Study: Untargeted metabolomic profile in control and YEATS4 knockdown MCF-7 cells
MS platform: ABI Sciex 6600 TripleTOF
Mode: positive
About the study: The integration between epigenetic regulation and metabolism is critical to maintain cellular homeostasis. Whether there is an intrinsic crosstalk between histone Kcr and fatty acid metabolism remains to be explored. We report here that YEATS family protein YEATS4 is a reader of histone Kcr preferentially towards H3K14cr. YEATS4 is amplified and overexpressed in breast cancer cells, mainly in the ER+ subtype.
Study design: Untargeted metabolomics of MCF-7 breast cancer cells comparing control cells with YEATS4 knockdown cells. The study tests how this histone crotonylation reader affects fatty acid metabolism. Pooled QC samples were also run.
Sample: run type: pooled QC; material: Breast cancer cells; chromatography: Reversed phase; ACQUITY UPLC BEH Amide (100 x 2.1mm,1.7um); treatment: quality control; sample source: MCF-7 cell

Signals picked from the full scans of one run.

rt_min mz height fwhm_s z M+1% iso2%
6.12 176.109 8.3e4 4 1 5 -
6.12 113.074 2.2e4 5 - - -
6.12 226.091 1.7e4 6 - - -
6.13 198.091 5.4e4 4 1 10 -
6.17 238.054 1.6e5 3 1 5 -
6.17 431.137 1.4e5 3 1 11 -
6.17 198.059 8.4e4 3 - - -
6.17 453.119 3.2e4 3 - - -
6.17 134.049 3.1e4 3 1 6 -
6.17 158.050 1.8e4 3 - - -
6.19 216.071 4.5e5 3 1 5 1
6.19 195.009 2.7e4 3 - - -
6.19 375.213 2.5e4 3 - - -
6.19 254.028 2.0e4 3 - - -
6.21 156.082 3.0e5 7 1 6 -
6.22 148.066 1.1e6 4 1 4 1
6.22 130.055 8.3e5 5 1 4 1
6.22 84.047 5.5e5 4 1 3 -
6.22 102.058 1.2e5 4 1 4 -
6.22 786.199 1.8e4 3 1 29 9
6.24 110.075 2.0e5 7 - - -
6.24 198.092 3.1e4 3 - - -
6.24 721.394 2.0e4 3 1 36 9
6.25 290.146 3.2e4 3 - - -
6.26 365.122 2.6e4 3 - - -
6.26 262.139 1.7e4 3 - - -
6.29 330.086 2.0e5 9 1 15 5
6.29 615.199 6.3e4 3 1 25 12
6.30 308.104 6.8e6 4 1 10 3
6.30 179.054 4.5e5 4 1 7 4
6.30 233.068 9.9e4 4 1 11 7
6.30 162.027 5.2e4 3 - - -
6.30 666.157 3.2e4 3 1 32 11
6.30 290.092 2.6e4 3 - - -
6.30 291.074 1.9e4 4 - - -
6.31 134.049 5.8e4 4 1 5 -
6.31 116.038 1.9e4 4 1 9 -
6.31 88.041 1.8e4 3 - - -
6.32 405.224 2.4e4 3 - - -
6.34 365.119 4.8e4 4 - - -
